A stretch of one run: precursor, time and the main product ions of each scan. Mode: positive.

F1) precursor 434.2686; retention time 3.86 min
{"mass": [86.098,132.102,169.133,197.127,229.155,279.166,294.180,295.187,296.195,297.196,367.265,394.254,395.261,396.271],
 "height": [350,695,521,555,235,314,240,140,999,337,190,158,554,261]}

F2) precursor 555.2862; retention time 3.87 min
{"mass": [116.073,120.078,200.136,229.153,236.135,263.146,264.133,326.197,360.207,439.170,534.244,552.245,553.261,553.333],
 "height": [571,448,278,538,727,288,999,384,274,320,549,901,284,478]}

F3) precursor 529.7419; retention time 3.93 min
{"mass": [116.046,155.079,229.155,230.155,245.108,255.112,283.098,296.160,305.123,312.175,364.167,399.170,433.723,511.253],
 "height": [185,281,999,317,275,333,223,197,413,195,203,301,187,205]}

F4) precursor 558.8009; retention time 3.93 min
{"mass": [129.105,148.060,187.099,213.069,229.151,231.080,244.125,245.108,247.127,263.141,346.103,360.192,445.130,445.170],
 "height": [391,614,310,333,902,999,385,344,765,439,859,625,338,700]}

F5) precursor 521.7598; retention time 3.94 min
{"mass": [86.094,106.053,130.052,148.044,148.061,215.140,229.147,245.113,261.148,262.152,342.146,360.164,382.119,459.234],
 "height": [786,334,369,834,999,443,387,308,617,395,382,791,339,569]}

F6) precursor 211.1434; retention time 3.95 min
{"mass": [114.098,183.146,185.074,211.141],
 "height": [122,100,73,999]}

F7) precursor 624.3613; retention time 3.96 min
{"mass": [187.069,227.107,229.110,229.153,230.127,230.162,245.114,283.125,344.182,393.975,455.978,622.024,622.232,624.356],
 "height": [63,57,53,999,79,74,49,106,60,75,50,470,49,76]}

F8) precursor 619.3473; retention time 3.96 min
{"mass": [129.099,144.073,172.074,186.123,229.151,230.111,261.154,271.137,341.144,344.182,358.169,402.161,558.030,610.314],
 "height": [363,494,651,614,999,730,763,838,449,423,438,378,468,411]}

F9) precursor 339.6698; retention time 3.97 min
{"mass": [86.079,116.070,132.099,183.146,212.062,229.142,231.119,233.124,240.051,244.130,257.080,258.060,259.110,325.142],
 "height": [96,566,102,305,130,118,91,164,223,88,101,438,104,999]}

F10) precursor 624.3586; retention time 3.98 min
{"mass": [116.067,215.137,227.924,229.153,230.157,243.940,244.129,245.938,283.122,291.935,365.183,477.992,539.993,622.028],
 "height": [139,118,69,628,174,78,89,62,162,80,63,124,94,999]}

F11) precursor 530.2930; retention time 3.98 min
{"mass": [215.061,215.136,217.134,229.148,230.156,245.129,255.109,283.090,302.145,338.171,388.218,399.176,453.920,530.299],
 "height": [229,402,270,942,383,232,493,358,302,223,232,236,276,999]}

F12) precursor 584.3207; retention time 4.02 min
{"mass": [116.075,183.148,195.111,211.146,227.101,231.126,241.151,244.133,259.085,259.115,326.209,344.185,360.192,469.249],
 "height": [320,369,178,362,183,877,140,146,135,545,999,237,305,408]}

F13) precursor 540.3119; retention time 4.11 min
{"mass": [116.073,120.080,132.090,197.123,200.143,215.140,229.151,244.122,314.201,342.185,376.206,473.280,474.275,538.271],
 "height": [999,203,224,242,259,283,263,222,205,211,263,441,228,234]}

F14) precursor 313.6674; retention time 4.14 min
{"mass": [116.071,118.081,178.063,183.148,188.046,200.160,206.054,207.059,211.142,273.132,274.138,275.139,301.129,302.131],
 "height": [999,66,163,78,75,121,346,72,98,847,147,61,473,131]}

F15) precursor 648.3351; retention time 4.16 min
{"mass": [116.069,147.080,183.154,201.116,211.145,229.157,244.125,295.112,340.187,348.199,438.178,505.257,551.263,552.237],
 "height": [400,298,424,392,330,375,286,999,298,302,306,665,294,383]}

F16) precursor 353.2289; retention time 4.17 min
{"mass": [102.052,106.056,122.099,198.148,211.184,251.166,252.059,256.076,260.146,313.108,318.199,351.054,351.216,353.229],
 "height": [155,142,195,145,145,198,136,192,161,155,167,136,158,999]}

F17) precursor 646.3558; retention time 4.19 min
{"mass": [160.113,229.156,244.122,259.180,260.184,263.142,264.138,344.179,360.189,361.195,390.209,432.192,461.270,646.360],
 "height": [114,173,104,96,51,354,62,132,999,206,74,50,58,427]}

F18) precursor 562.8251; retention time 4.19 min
{"mass": [118.086,171.152,172.142,199.144,217.097,227.103,229.151,239.063,245.117,324.183,344.181,357.172,381.241,455.268],
 "height": [301,371,341,448,301,356,999,305,393,341,650,261,268,389]}

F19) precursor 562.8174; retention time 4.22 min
{"mass": [171.149,172.153,199.146,217.128,221.091,227.090,229.155,230.116,245.129,247.132,342.182,344.172,439.253,540.324],
 "height": [519,238,307,307,491,318,735,454,372,358,340,999,298,315]}

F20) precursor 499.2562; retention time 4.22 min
{"mass": [116.072,199.144,213.121,215.147,230.068,243.108,268.133,271.108,295.105,326.159,363.134,366.200,368.159,441.686],
 "height": [321,265,378,500,265,999,365,664,300,304,295,365,348,300]}

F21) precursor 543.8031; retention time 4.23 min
{"mass": [86.100,116.070,117.074,211.142,215.138,216.138,229.151,230.110,233.138,261.133,273.101,308.191,361.226,542.247],
 "height": [131,853,229,188,241,231,999,157,224,267,138,127,126,233]}

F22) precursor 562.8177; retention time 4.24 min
{"mass": [171.144,193.094,199.148,221.095,226.109,227.103,229.153,230.111,344.183,360.194,446.207,447.198,472.244,559.262],
 "height": [360,321,845,406,334,364,917,786,999,495,341,314,288,288]}

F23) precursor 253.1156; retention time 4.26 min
{"mass": [207.113,209.069,217.162,217.194,235.158,253.112],
 "height": [718,189,120,175,223,999]}

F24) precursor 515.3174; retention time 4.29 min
{"mass": [116.073,160.114,174.125,215.130,229.155,245.116,246.118,264.121,273.186,274.197,301.189,374.191,383.229,515.315],
 "height": [383,800,704,589,670,999,325,280,700,291,892,410,329,922]}

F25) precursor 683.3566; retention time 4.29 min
{"mass": [171.079,186.123,223.105,226.121,229.100,229.155,230.117,243.146,248.081,256.091,301.089,353.145,399.145,668.378],
 "height": [505,501,533,373,395,999,579,579,405,441,476,380,516,743]}

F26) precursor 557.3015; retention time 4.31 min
{"mass": [116.070,148.064,229.151,244.125,245.113,246.108,247.110,259.178,287.175,342.177,343.180,360.193,361.196,362.194],
 "height": [82,55,84,79,999,63,60,63,109,118,59,135,118,51]}

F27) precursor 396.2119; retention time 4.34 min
{"mass": [183.149,198.130,229.149,230.159,240.053,241.055,258.055,301.136,325.103,325.138,353.105,353.140,376.153,394.163],
 "height": [510,122,999,205,228,156,451,147,169,760,131,600,144,187]}

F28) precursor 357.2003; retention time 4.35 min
{"mass": [154.156,175.118,195.060,217.072,247.112,248.122,256.126,264.110,275.109,293.114,300.031,310.118,311.115,312.108],
 "height": [263,236,279,240,290,287,232,221,221,422,287,999,360,283]}

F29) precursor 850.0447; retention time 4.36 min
{"mass": [229.158,232.055,263.137,326.188,339.940,344.173,345.176,543.966,563.964,675.988,807.919,808.003,809.000,850.046],
 "height": [126,81,86,115,81,100,97,137,110,215,132,999,223,410]}

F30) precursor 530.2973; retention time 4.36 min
{"mass": [102.067,116.074,120.065,188.043,200.068,211.134,229.154,230.154,245.115,273.132,301.134,360.174,432.224,530.296],
 "height": [65,63,75,228,106,59,999,220,82,241,59,74,59,172]}

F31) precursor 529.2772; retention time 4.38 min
{"mass": [165.074,187.974,206.043,215.142,224.112,229.127,229.153,245.133,258.153,273.089,273.135,380.915,438.200,482.256],
 "height": [105,86,130,83,92,157,999,110,98,101,646,86,94,101]}

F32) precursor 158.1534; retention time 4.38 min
{"mass": [157.105,158.055,158.123,158.154],
 "height": [130,266,122,999]}

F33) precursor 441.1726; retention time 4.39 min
{"mass": [116.072,185.074,189.168,219.110,226.148,231.088,244.125,248.120,266.128,267.133,294.120,296.099,439.270,441.174],
 "height": [168,126,115,115,131,108,106,130,999,143,597,150,168,987]}

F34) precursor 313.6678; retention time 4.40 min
{"mass": [116.070,117.072,183.149,188.045,205.071,206.055,231.085,231.121,273.133,274.141,275.137,301.076,301.128,302.129],
 "height": [999,65,80,159,58,145,51,88,668,220,54,54,379,77]}

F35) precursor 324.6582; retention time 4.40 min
{"mass": [110.044,116.066,118.089,167.053,183.148,185.076,185.160,188.037,206.057,211.150,213.062,267.274,273.129,301.129],
 "height": [441,492,397,441,389,375,588,397,999,602,757,485,955,529]}

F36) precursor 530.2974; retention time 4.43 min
{"mass": [90.055,116.067,120.065,155.078,212.089,229.153,230.161,284.108,284.147,351.118,384.179,398.231,402.205,530.296],
 "height": [199,362,249,274,224,999,378,214,249,259,208,211,199,501]}

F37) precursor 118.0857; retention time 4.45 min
{"mass": [117.101,118.062,118.088,118.392],
 "height": [107,132,999,70]}

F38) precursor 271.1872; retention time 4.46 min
{"mass": [121.101,185.069,188.021,252.160,253.206,254.107,254.247,271.184],
 "height": [182,186,177,177,306,234,148,999]}

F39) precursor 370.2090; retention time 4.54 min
{"mass": [86.099,160.047,178.062,183.151,187.059,206.055,207.059,211.137,229.155,230.157,273.133,274.133,301.127,302.131],
 "height": [64,125,62,84,53,96,54,118,999,262,847,174,424,130]}

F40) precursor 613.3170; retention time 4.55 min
{"mass": [86.101,120.082,204.132,235.112,243.143,289.103,307.105,318.137,318.178,356.217,376.194,392.202,393.198,420.193],
 "height": [220,370,439,248,350,202,422,220,239,222,267,312,222,999]}

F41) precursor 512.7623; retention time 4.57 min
{"mass": [173.091,188.033,189.087,190.965,198.115,199.138,212.151,214.099,237.111,245.113,295.164,358.188,389.229,495.209],
 "height": [179,182,200,191,194,197,182,179,222,999,207,247,204,182]}

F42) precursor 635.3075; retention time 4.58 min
{"mass": [116.072,189.184,229.153,233.127,244.147,261.122,357.180,358.184,376.183,492.251,520.239,521.248,522.241,635.308],
 "height": [327,186,197,282,150,452,968,193,193,316,999,414,170,847]}

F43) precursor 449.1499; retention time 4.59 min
{"mass": [86.099,151.011,161.101,187.109,190.158,215.134,241.933,248.141,271.076,337.017,393.007,393.089,427.212,447.281],
 "height": [309,233,242,336,305,229,269,426,242,681,260,999,224,291]}

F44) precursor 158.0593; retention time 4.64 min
{"mass": [111.080,130.083,138.875,158.059],
 "height": [120,124,83,999]}

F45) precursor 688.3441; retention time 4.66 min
{"mass": [183.150,211.145,250.059,268.074,326.204,327.223,335.149,336.158,363.143,460.206,461.173,573.275,574.288,688.345],
 "height": [298,327,145,222,506,136,999,163,623,215,140,642,162,279]}

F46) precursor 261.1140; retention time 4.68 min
{"mass": [86.093,130.079,164.045,164.931,233.131],
 "height": [320,900,520,999,999]}

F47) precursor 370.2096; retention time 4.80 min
{"mass": [132.101,183.152,188.046,194.099,206.054,211.147,217.070,229.152,230.156,231.125,261.106,273.130,274.141,301.126],
 "height": [71,55,69,46,136,68,56,999,188,55,46,270,109,375]}

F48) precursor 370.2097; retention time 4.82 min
{"mass": [86.099,132.102,183.156,211.091,211.151,217.069,229.155,230.156,231.120,231.140,273.132,274.136,301.129,308.190],
 "height": [43,71,35,31,62,44,999,141,33,52,284,51,361,31]}

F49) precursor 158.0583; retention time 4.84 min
{"mass": [128.952,158.060],
 "height": [177,999]}

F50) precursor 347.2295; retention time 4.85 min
{"mass": [120.080,154.165,200.166,201.187,229.137,234.131,304.068,319.150,326.068,327.173,328.116,328.912,329.105,345.190],
 "height": [85,94,999,85,119,85,96,104,104,151,92,94,96,138]}

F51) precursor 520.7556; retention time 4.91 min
{"mass": [120.080,133.063,160.051,229.074,263.107,264.142,289.067,307.111,324.225,376.184,392.197,420.194,461.278,480.476],
 "height": [389,999,139,150,210,125,125,185,146,254,250,178,125,134]}

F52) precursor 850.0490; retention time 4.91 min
{"mass": [175.977,216.954,220.109,245.162,460.984,539.009,594.028,655.957,675.990,676.980,807.934,807.994,809.006,850.040],
 "height": [102,98,98,105,118,100,203,109,363,111,190,999,130,227]}

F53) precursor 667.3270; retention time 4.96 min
{"mass": [185.081,215.069,215.111,215.138,230.098,252.975,264.114,265.111,266.111,292.105,293.110,328.089,360.201,648.329],
 "height": [52,48,39,41,43,51,669,120,46,999,302,44,46,41]}

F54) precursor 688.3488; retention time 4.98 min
{"mass": [116.071,183.147,211.145,250.055,268.072,326.204,327.203,335.149,336.157,363.148,460.192,573.270,574.285,688.355],
 "height": [403,520,439,245,620,999,220,954,178,308,260,452,328,460]}

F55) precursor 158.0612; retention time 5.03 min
{"mass": [117.050,158.059],
 "height": [136,999]}

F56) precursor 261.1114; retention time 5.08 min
{"mass": [115.084,157.098,164.928,191.168,197.130,219.116,227.129,261.113],
 "height": [173,166,194,173,138,176,138,999]}

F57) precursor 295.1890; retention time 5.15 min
{"mass": [85.028,86.096,115.052,161.060,193.120,195.173,197.117,221.117,222.124,239.123,267.210,277.210,279.229,295.187],
 "height": [51,54,51,54,102,53,67,309,54,160,61,66,103,999]}

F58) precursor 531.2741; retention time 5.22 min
{"mass": [91.055,118.090,119.086,120.088,133.067,135.077,173.125,183.107,263.123,307.118,397.200,398.206,411.174,531.273],
 "height": [78,79,999,88,121,28,28,32,139,34,105,35,40,225]}

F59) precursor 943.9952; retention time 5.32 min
{"mass": [219.102,225.054,250.900,256.096,295.121,419.216,437.154,443.185,482.824,483.182,560.976,801.434,912.663,943.985],
 "height": [221,241,190,190,221,166,170,228,156,166,238,160,177,999]}

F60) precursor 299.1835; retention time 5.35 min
{"mass": [174.042,231.054,239.230,241.016,241.078,257.250,260.245,281.240,297.159],
 "height": [293,328,314,371,164,999,136,114,399]}

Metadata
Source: Staphylococcus epidermidis
Instrument: maXis
Preparation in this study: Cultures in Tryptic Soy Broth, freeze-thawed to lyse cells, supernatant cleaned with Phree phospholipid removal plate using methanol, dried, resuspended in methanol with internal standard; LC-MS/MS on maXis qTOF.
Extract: methanol
Setting: healthy human skin isolate
Medium: Tryptic Soy Broth
Material: bacterial culture supernatant extract
Project: Staphylococcus healthy skin isolates
Accession: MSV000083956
